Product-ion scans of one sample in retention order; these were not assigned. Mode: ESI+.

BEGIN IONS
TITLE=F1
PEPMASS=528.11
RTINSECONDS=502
135.02 289
183.94 316
184.95 302
215.69 280
224.91 467
244.04 555
272.06 976
283.05 504
311.06 463
312.06 353
326.98 339
342.94 412
473.25 298
528.11 999
END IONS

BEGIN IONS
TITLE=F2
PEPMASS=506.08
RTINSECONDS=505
93.84 175
123.03 209
159.00 168
174.94 179
189.03 186
200.05 999
201.06 164
228.01 164
228.06 589
370.91 171
476.89 205
502.96 220
503.03 164
506.08 511
END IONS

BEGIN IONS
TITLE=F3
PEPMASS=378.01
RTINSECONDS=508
74.07 222
130.90 307
159.00 210
222.89 416
223.89 210
240.45 210
244.98 999
253.97 439
289.03 225
340.98 377
341.05 431
342.94 346
375.05 482
376.00 214
END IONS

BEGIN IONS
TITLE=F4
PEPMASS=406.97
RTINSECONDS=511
98.91 514
113.96 420
114.13 420
162.89 411
183.93 999
186.78 420
198.82 420
206.43 458
224.94 448
294.93 952
317.01 420
340.93 672
388.96 495
406.97 765
END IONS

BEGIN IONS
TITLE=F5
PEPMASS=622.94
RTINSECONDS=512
50.03 149
209.35 158
235.99 155
312.93 336
322.92 184
360.94 152
424.95 204
514.93 169
516.94 284
517.95 161
554.87 158
619.96 267
620.93 976
622.94 999
END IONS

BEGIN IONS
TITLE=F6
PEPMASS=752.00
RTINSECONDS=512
124.91 58
146.88 83
163.89 70
167.95 185
183.94 999
184.94 104
185.94 57
203.03 62
203.93 76
361.00 141
564.13 176
609.08 80
692.96 62
749.99 66
END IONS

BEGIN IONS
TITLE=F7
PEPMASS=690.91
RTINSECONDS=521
51.83 89
93.79 88
109.02 81
173.00 83
183.94 445
183.97 102
213.58 94
226.79 105
252.93 86
428.99 86
686.97 91
688.92 104
690.91 999
690.99 132
END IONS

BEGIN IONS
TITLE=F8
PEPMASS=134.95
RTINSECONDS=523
105.99 210
119.99 736
121.00 999
122.00 505
END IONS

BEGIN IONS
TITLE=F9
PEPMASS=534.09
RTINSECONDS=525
107.01 116
111.03 119
183.93 119
212.80 116
256.07 999
257.08 262
308.07 121
364.13 126
393.97 141
462.96 148
531.04 138
531.96 196
532.47 119
534.09 410
END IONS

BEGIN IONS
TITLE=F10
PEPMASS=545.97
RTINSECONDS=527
180.92 150
204.90 150
206.91 248
224.91 208
376.91 192
433.95 152
436.25 171
436.89 283
440.81 158
476.96 227
488.96 174
543.01 200
543.95 395
545.97 999
END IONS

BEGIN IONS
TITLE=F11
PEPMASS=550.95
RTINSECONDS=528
136.96 193
164.93 201
182.93 184
184.94 212
224.91 190
233.94 168
438.90 168
488.96 250
489.96 173
490.97 256
547.97 220
548.93 787
550.68 176
550.95 999
END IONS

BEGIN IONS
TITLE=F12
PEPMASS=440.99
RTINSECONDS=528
108.98 999
112.97 243
127.02 280
143.00 233
172.89 280
180.92 652
181.92 393
200.87 285
262.46 280
329.00 404
380.91 248
426.89 238
437.91 419
439.02 254
END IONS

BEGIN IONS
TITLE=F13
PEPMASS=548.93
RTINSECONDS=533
108.99 304
136.95 500
164.93 635
182.93 619
192.95 326
332.99 456
334.95 293
375.91 559
437.00 315
488.96 988
489.98 299
545.97 717
547.02 391
548.93 999
END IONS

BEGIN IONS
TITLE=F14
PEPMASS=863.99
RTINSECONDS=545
226.78 25
412.96 127
413.97 57
469.09 25
471.99 66
473.04 40
473.55 26
474.00 999
475.01 301
476.01 74
476.97 233
477.97 102
478.98 60
858.91 28
END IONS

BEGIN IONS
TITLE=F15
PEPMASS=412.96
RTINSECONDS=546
79.40 53
108.99 53
119.40 57
167.40 60
170.88 228
188.88 999
189.88 75
196.98 80
199.00 54
239.01 53
250.11 53
300.92 891
301.92 244
412.96 373
END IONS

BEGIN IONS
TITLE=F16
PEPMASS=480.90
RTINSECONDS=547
100.83 175
153.94 156
167.98 150
175.98 208
188.88 298
221.94 223
226.08 144
300.92 773
301.92 250
329.81 180
412.96 999
413.96 430
479.02 156
480.91 346
END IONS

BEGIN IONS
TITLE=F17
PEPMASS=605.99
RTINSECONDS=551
132.99 192
216.96 202
234.95 211
257.96 413
275.96 822
294.93 255
303.93 243
321.93 680
381.90 233
433.97 300
522.00 192
541.04 236
604.10 195
605.98 999
END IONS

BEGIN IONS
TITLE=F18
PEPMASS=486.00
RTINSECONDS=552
243.91 50
261.91 126
262.92 26
373.95 815
374.96 164
375.96 27
486.00 999
END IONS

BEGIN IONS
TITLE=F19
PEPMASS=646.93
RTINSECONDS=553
113.43 172
221.77 160
262.93 169
280.93 200
362.92 172
363.42 160
585.97 189
586.96 160
643.01 298
643.92 248
644.91 295
645.01 695
645.12 183
646.94 999
END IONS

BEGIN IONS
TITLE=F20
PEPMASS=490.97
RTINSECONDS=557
166.95 203
172.93 240
192.94 207
216.78 240
235.01 212
292.96 212
325.57 212
378.93 542
379.93 254
429.96 231
489.01 207
490.90 269
490.97 999
491.05 245
END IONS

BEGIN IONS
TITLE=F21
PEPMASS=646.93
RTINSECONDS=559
168.45 109
262.93 98
323.96 100
354.99 118
442.84 96
456.96 102
494.95 102
508.64 96
540.93 127
584.94 141
586.95 459
644.91 162
645.00 155
646.93 999
END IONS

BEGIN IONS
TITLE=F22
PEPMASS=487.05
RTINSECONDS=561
158.84 115
192.04 112
219.02 130
226.80 125
228.06 117
240.74 115
261.22 110
261.91 142
311.06 130
374.95 115
400.10 112
441.04 112
485.04 359
487.05 999
END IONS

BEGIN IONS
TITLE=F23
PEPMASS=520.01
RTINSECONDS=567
159.00 156
187.95 154
189.98 176
190.97 134
224.00 156
231.97 213
236.94 173
240.85 147
249.96 999
277.93 349
295.93 288
366.28 147
457.07 147
520.01 303
END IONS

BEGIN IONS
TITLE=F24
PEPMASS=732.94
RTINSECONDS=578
183.97 999
202.09 107
216.72 115
285.14 109
294.82 111
336.04 191
361.08 266
378.07 132
422.02 107
673.10 122
730.14 134
731.13 168
733.08 748
733.20 113
END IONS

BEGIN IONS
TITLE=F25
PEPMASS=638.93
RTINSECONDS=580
56.48 262
92.16 281
133.03 290
149.05 304
180.95 361
205.05 252
209.02 281
226.83 295
233.01 281
235.01 433
309.08 257
635.10 999
636.11 776
636.16 300
END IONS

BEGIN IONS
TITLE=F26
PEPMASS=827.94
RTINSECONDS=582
181.60 86
183.97 999
184.97 90
244.86 101
519.04 107
519.07 103
645.13 127
646.13 115
688.01 87
769.05 193
770.05 125
825.17 118
828.10 267
828.17 90
END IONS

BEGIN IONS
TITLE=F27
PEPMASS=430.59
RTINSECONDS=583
76.51 187
123.53 180
158.88 931
163.06 216
226.82 999
238.06 158
276.95 140
291.02 140
320.95 201
343.04 180
373.10 144
429.02 169
429.07 205
430.99 169
END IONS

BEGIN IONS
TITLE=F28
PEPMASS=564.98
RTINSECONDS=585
90.92 283
130.06 224
132.99 349
158.88 252
203.03 227
225.04 171
226.77 171
226.83 999
337.05 237
562.09 174
562.21 196
563.07 268
563.14 258
565.05 187
END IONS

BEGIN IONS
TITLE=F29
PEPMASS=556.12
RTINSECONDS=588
137.99 115
268.12 82
283.11 587
284.10 185
284.14 101
289.11 79
297.12 97
311.12 999
312.12 332
312.16 77
529.71 100
554.25 285
554.56 79
556.23 129
END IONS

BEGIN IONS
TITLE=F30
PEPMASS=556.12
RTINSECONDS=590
226.83 99
270.13 110
283.11 438
284.11 88
299.15 88
311.12 999
312.13 199
471.14 94
553.15 110
553.91 108
554.15 157
554.24 220
556.22 145
556.26 110
END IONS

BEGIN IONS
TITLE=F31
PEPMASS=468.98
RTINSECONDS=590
54.27 311
115.99 265
123.77 265
139.03 298
172.02 549
175.03 324
183.39 324
200.84 278
263.31 351
328.99 695
345.00 298
466.72 344
467.09 271
469.07 999
END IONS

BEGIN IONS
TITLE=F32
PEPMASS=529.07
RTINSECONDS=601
191.02 38
228.94 45
264.99 38
277.87 40
283.07 59
329.01 38
329.73 38
347.05 42
515.69 41
519.14 39
525.95 51
527.08 169
529.01 57
529.10 999
END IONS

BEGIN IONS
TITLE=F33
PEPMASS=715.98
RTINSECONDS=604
113.01 241
165.98 258
183.94 456
334.99 560
335.99 306
339.06 336
340.05 344
379.02 241
391.00 245
545.09 245
713.02 418
713.08 258
714.02 276
716.01 999
END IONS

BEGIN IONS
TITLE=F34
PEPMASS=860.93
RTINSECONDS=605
109.03 134
250.96 129
354.98 139
520.97 124
722.66 134
730.98 199
790.02 136
791.02 134
795.22 154
800.93 151
858.95 275
859.02 159
860.97 999
861.07 161
END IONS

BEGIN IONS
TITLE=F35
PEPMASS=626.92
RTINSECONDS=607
182.03 199
196.95 236
226.80 476
341.12 203
466.98 206
534.94 294
623.01 206
624.20 273
625.01 223
625.08 219
626.95 999
627.04 273
627.09 563
627.17 273
END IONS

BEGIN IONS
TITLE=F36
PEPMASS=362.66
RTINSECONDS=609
65.54 246
90.92 265
122.97 275
148.66 322
158.86 544
208.95 388
226.81 398
296.49 251
360.02 265
360.11 308
360.60 251
361.00 327
361.04 999
363.02 469
END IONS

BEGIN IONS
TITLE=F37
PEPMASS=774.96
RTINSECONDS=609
142.29 180
163.89 171
183.95 981
184.27 177
226.80 338
501.02 165
560.12 161
714.99 213
771.05 253
771.10 228
772.03 280
773.02 265
773.10 165
775.00 999
END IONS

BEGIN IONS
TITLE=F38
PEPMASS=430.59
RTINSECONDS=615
48.61 152
90.91 149
158.85 884
202.98 162
216.96 149
226.79 999
227.79 260
232.94 155
370.94 179
381.77 162
427.90 175
428.99 155
429.07 149
430.94 280
END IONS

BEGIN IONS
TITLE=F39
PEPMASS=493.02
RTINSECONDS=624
58.19 57
122.96 59
218.88 56
222.97 96
236.96 55
268.95 222
284.63 59
292.96 62
347.04 55
380.99 999
381.99 234
383.00 88
490.97 60
493.04 793
END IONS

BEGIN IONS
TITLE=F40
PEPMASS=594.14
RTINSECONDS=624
122.96 52
135.02 47
283.06 213
311.08 69
338.10 507
339.11 70
429.03 50
591.00 94
591.06 53
591.13 92
591.94 68
592.00 64
594.02 69
594.16 999
END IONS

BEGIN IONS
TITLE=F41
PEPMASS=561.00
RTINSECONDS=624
158.05 186
258.06 189
278.08 179
336.92 325
381.00 176
448.97 521
449.98 362
557.95 199
558.06 199
558.10 305
559.05 236
559.10 501
561.02 999
561.13 249
END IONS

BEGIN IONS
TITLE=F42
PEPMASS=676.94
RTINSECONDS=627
189.03 341
210.94 335
311.03 520
319.91 377
379.05 461
488.95 341
606.40 377
608.07 490
672.99 365
673.97 365
674.14 640
675.01 532
676.94 999
677.00 383
END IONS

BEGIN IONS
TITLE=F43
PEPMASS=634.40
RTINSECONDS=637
133.07 337
185.99 307
226.79 384
261.05 290
362.66 999
430.60 579
464.04 254
498.52 301
512.09 272
589.07 266
630.98 538
631.09 443
632.09 331
634.10 426
END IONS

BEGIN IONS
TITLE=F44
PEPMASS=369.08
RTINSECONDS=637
78.26 555
91.52 524
94.38 585
107.01 504
121.01 484
133.01 524
135.01 646
147.01 898
161.01 999
173.51 555
191.04 626
207.06 514
214.02 514
324.09 797
END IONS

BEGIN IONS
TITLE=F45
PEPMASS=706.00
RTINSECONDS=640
95.49 140
133.00 145
158.95 148
183.94 410
415.04 185
482.88 137
547.11 148
569.06 176
593.97 159
594.96 182
629.05 140
702.98 202
703.99 154
706.00 999
END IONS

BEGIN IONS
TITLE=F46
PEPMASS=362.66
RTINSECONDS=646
48.90 242
85.40 226
120.99 279
137.70 279
158.84 999
222.93 273
226.78 337
255.70 284
319.95 242
341.84 289
360.93 268
360.96 668
361.00 857
362.90 421
END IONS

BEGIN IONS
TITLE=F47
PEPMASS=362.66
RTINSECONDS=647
62.29 273
99.93 322
158.85 830
206.95 284
226.78 404
242.92 257
247.00 257
250.90 311
287.98 300
359.93 426
361.00 999
362.93 268
362.98 759
363.03 322
END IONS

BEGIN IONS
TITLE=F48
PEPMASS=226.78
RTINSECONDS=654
55.04 999
65.38 50
224.97 509
END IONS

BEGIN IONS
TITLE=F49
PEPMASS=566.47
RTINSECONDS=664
158.84 170
226.78 999
227.78 82
250.94 73
283.05 174
284.08 435
285.09 64
311.06 252
312.07 58
312.09 195
562.95 59
563.96 87
564.88 63
564.94 64
END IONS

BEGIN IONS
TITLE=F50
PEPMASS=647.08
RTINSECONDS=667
175.82 249
176.99 213
226.78 320
248.96 222
304.96 226
577.01 213
586.00 240
587.04 222
643.07 266
644.09 604
644.97 293
645.08 320
646.99 231
647.08 999
END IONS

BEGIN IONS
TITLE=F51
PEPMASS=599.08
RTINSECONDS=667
180.91 152
194.96 155
208.92 166
226.79 177
279.96 155
296.03 163
452.03 203
535.03 228
543.10 158
590.66 146
596.16 189
598.95 203
599.01 208
599.08 999
END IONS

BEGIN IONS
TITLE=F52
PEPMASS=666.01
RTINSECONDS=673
137.00 197
149.03 277
226.79 493
264.80 201
500.81 193
564.97 209
598.08 999
599.08 317
600.15 193
662.93 369
662.99 357
663.05 217
663.11 421
666.09 225
END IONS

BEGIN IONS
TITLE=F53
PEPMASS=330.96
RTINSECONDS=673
48.13 47
59.47 354
119.00 205
161.02 440
182.92 330
240.09 291
250.08 283
290.90 79
300.95 291
330.97 999
331.09 260
END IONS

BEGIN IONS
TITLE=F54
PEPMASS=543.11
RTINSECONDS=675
158.85 95
226.78 217
256.08 90
355.82 93
362.93 93
509.98 95
540.14 92
540.45 88
541.09 129
541.14 142
541.42 135
542.71 101
543.06 142
543.11 999
END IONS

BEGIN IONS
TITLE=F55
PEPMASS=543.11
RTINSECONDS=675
106.97 115
158.84 91
201.72 87
307.92 93
312.06 91
440.98 127
525.03 95
541.02 103
541.09 452
541.39 95
542.95 113
543.04 149
543.11 999
543.32 93
END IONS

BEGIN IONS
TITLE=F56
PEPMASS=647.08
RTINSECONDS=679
113.34 315
175.02 266
226.78 226
242.75 418
250.94 226
305.99 295
318.95 217
489.03 241
543.13 261
644.09 246
644.14 399
645.02 537
646.98 251
647.08 999
END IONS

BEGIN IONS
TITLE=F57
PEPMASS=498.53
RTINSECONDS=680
108.01 238
109.02 220
138.96 232
158.85 999
159.85 256
203.89 250
214.93 232
215.97 226
226.78 951
361.04 256
407.90 262
493.60 244
495.94 250
496.46 291
END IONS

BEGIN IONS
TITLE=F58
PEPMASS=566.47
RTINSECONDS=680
97.03 115
156.99 162
157.66 112
158.84 259
226.78 999
227.78 156
253.92 165
262.08 138
284.08 476
290.97 141
312.09 247
343.97 120
366.65 150
562.96 182
END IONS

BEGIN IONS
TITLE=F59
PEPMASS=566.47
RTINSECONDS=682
122.99 99
158.85 208
166.95 103
226.78 999
283.06 119
284.08 165
312.09 151
312.12 89
331.02 94
503.00 89
516.34 98
562.96 197
563.03 126
563.96 160
END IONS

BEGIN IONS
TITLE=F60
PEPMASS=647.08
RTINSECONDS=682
129.48 126
136.96 137
158.85 126
209.06 137
226.78 153
290.95 134
332.02 183
416.62 126
585.05 148
645.06 234
645.10 193
646.97 231
647.03 306
647.08 999
END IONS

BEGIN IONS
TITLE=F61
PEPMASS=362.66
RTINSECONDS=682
75.44 346
90.91 339
135.18 302
158.84 641
226.78 502
331.91 333
333.98 295
359.96 559
360.91 509
360.95 484
361.00 999
362.94 339
362.98 396
363.03 270
END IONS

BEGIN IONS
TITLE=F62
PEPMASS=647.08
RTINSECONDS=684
121.01 187
122.95 160
206.95 289
236.93 160
276.89 197
283.02 170
362.65 163
406.94 180
434.95 163
644.13 173
644.98 262
645.05 211
645.09 177
647.08 999
END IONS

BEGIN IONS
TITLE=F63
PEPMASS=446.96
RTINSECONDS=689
106.97 183
149.03 144
166.50 189
219.98 157
252.96 147
272.98 160
309.77 157
316.94 160
361.01 147
390.93 160
444.93 154
445.00 186
445.04 310
446.96 999
END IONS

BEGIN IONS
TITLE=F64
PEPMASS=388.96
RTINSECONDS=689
61.23 210
122.01 194
161.96 170
178.93 222
188.84 170
193.98 186
258.98 163
260.92 190
293.77 178
302.94 206
388.82 206
388.92 174
388.96 999
389.01 290
END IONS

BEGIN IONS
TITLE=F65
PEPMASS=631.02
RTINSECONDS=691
111.69 254
122.95 280
226.78 999
320.94 248
482.96 280
569.10 275
604.84 259
613.08 270
627.13 534
628.07 460
628.14 597
629.08 513
631.02 919
631.12 275
END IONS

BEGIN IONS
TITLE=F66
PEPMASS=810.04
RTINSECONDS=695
123.03 491
130.99 497
183.93 999
226.78 372
257.04 655
258.04 474
276.04 361
356.15 344
430.59 322
612.11 390
615.13 412
630.12 457
725.70 367
810.04 553
END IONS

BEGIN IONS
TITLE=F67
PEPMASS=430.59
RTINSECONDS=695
79.01 315
90.91 329
114.32 342
114.81 322
139.34 356
158.85 999
209.98 342
226.78 445
288.93 335
302.98 356
428.97 322
429.00 383
430.93 486
430.97 445
END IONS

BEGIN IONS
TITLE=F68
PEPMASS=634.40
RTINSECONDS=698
92.38 125
117.76 138
143.20 131
158.85 374
169.87 131
194.31 138
226.79 999
294.72 187
362.66 134
394.94 127
563.06 157
574.89 131
631.03 399
632.03 136
END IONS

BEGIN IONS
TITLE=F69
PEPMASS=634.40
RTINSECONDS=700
55.69 106
97.28 106
122.95 112
158.85 388
226.79 999
362.67 206
429.97 130
564.09 132
565.10 112
630.18 102
630.25 112
631.02 300
631.07 262
632.04 120
END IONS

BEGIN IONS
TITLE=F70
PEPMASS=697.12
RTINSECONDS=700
174.98 260
208.94 412
218.76 282
226.79 469
226.81 356
259.93 271
312.21 310
397.17 265
540.23 271
563.08 305
693.92 299
696.90 339
697.04 316
697.15 999
END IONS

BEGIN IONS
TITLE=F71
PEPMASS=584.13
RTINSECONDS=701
122.99 239
133.89 265
158.86 225
160.42 243
186.97 248
226.78 455
256.95 261
270.98 217
283.05 442
311.06 999
312.07 495
313.06 371
580.90 243
584.12 279
END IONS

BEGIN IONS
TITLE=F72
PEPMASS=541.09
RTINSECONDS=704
140.00 290
142.98 348
158.84 284
209.04 303
272.93 322
303.07 277
311.07 316
346.96 329
368.96 271
399.41 264
471.89 271
497.91 303
539.07 921
541.09 999
END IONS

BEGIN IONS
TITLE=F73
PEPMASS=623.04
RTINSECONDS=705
104.33 198
117.10 198
213.07 206
216.76 360
226.78 473
318.94 202
391.93 214
618.91 259
619.05 243
620.96 328
621.07 206
622.91 417
623.04 999
623.28 235
END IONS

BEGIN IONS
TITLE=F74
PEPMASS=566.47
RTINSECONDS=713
118.92 95
140.02 90
141.97 93
158.85 435
161.01 118
209.93 98
226.78 999
252.12 83
255.09 83
284.08 137
312.10 135
562.46 87
563.96 93
564.94 108
END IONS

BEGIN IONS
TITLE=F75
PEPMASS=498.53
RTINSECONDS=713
56.87 90
70.69 95
82.78 84
90.92 81
158.81 94
158.85 999
226.78 369
255.96 83
276.00 81
334.03 79
379.75 83
442.00 97
495.91 105
496.46 108
END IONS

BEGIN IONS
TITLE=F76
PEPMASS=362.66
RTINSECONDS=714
90.91 184
114.95 179
146.51 171
158.84 999
226.78 599
234.97 184
297.61 171
332.80 167
360.10 188
360.96 241
361.00 759
362.91 184
362.95 179
363.02 310
END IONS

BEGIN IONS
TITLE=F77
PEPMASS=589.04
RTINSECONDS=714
157.94 380
158.85 396
170.99 373
194.06 380
226.78 516
230.89 396
298.71 373
352.87 436
473.05 357
585.12 357
586.08 404
588.91 389
588.96 571
589.05 999
END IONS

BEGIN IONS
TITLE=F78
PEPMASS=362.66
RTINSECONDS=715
65.63 338
67.67 403
106.95 419
146.07 314
158.85 999
181.46 266
208.92 298
226.78 644
232.01 298
306.97 322
360.89 604
360.92 403
360.97 653
362.89 282
END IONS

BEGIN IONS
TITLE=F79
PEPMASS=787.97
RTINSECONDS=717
226.78 635
362.66 379
605.03 393
651.10 284
681.02 284
728.94 999
729.94 549
730.97 402
731.96 431
784.01 289
786.07 294
787.97 758
788.06 360
788.11 298
END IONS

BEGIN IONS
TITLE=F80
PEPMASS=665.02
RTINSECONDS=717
158.84 610
292.96 466
312.10 372
358.05 449
362.65 855
414.97 381
430.59 356
460.66 381
552.93 415
661.90 364
662.05 390
662.11 737
663.46 364
665.02 999
END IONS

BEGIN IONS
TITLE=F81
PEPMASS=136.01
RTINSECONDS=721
70.69 310
78.81 379
92.88 209
105.99 550
115.07 95
120.01 202
121.00 999
122.00 285
122.03 51
122.99 316
END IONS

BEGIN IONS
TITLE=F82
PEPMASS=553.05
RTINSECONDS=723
163.90 166
200.91 166
208.73 182
214.87 223
253.08 170
308.92 163
327.01 170
419.93 204
425.97 174
480.81 201
550.26 163
550.60 189
550.91 231
553.04 999
END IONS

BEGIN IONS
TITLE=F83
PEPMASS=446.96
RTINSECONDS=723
70.53 236
166.99 217
180.85 221
188.84 221
295.61 256
339.16 276
398.93 300
399.93 290
444.90 305
444.94 586
444.98 300
445.04 674
446.96 999
447.04 300
END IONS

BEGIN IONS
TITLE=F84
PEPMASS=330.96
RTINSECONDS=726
61.45 471
93.47 227
109.02 187
118.95 406
124.80 268
174.02 292
179.97 366
204.48 439
240.09 641
274.54 49
313.95 171
328.96 349
330.96 999
END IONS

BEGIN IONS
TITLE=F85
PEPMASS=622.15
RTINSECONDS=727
114.99 93
226.79 82
311.06 236
338.09 312
339.09 93
368.93 87
503.99 89
586.16 85
603.55 84
619.07 231
619.94 110
620.06 182
621.98 92
622.15 999
END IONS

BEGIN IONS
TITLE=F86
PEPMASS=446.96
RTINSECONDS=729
106.87 190
108.01 268
176.88 208
178.85 240
226.79 236
269.00 194
275.84 236
308.91 259
316.97 296
318.91 199
332.95 199
444.94 324
445.04 314
446.96 999
END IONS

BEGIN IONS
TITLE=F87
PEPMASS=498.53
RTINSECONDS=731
111.58 131
122.10 172
135.52 128
158.15 119
158.85 999
161.94 155
179.90 161
180.61 122
184.98 172
210.93 134
226.78 803
495.97 170
496.90 128
496.95 143
END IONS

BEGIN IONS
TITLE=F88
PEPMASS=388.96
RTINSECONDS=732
192.13 138
207.25 128
238.76 125
270.96 179
300.94 150
302.07 150
318.90 157
371.94 135
372.01 153
386.88 150
386.95 254
387.00 128
388.93 128
388.96 999
END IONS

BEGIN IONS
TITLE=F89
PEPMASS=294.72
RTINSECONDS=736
52.50 100
57.27 215
78.49 137
90.91 170
90.92 211
92.66 152
122.95 137
157.02 74
158.84 999
160.86 166
174.86 126
226.77 122
270.90 170
292.95 181
END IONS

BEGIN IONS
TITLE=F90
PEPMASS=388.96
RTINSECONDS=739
188.84 355
192.30 172
217.92 168
259.82 203
303.00 148
330.94 152
345.68 152
370.91 168
373.96 164
385.99 144
387.00 144
388.86 160
388.89 207
388.96 999
END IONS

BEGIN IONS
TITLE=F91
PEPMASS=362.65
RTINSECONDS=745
71.50 359
90.91 272
128.97 184
144.99 307
158.85 999
164.89 403
188.95 280
190.84 342
220.95 307
226.78 210
314.97 359
344.94 280
360.92 263
361.01 307
END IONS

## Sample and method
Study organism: Bryozoans and Tunicates
Mass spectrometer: maXis
Study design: Benthic interaction samples (mostly bryozoans and tunicates) were collected from ARMS plates in Moorea.
Preparation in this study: Extracted with ethyl acetate and methanol; UPLC-MS/MS on a Bruker maXis qTOF.
Method: UPLC-MS/MS qTOF maXis
Setting: ARMS plates, Moorea, Pacific Ocean
Extract: ethyl acetate and methanol
Project: Moorea Interactions 2014 UPLC-MS/MS qTOF Maxis
Repository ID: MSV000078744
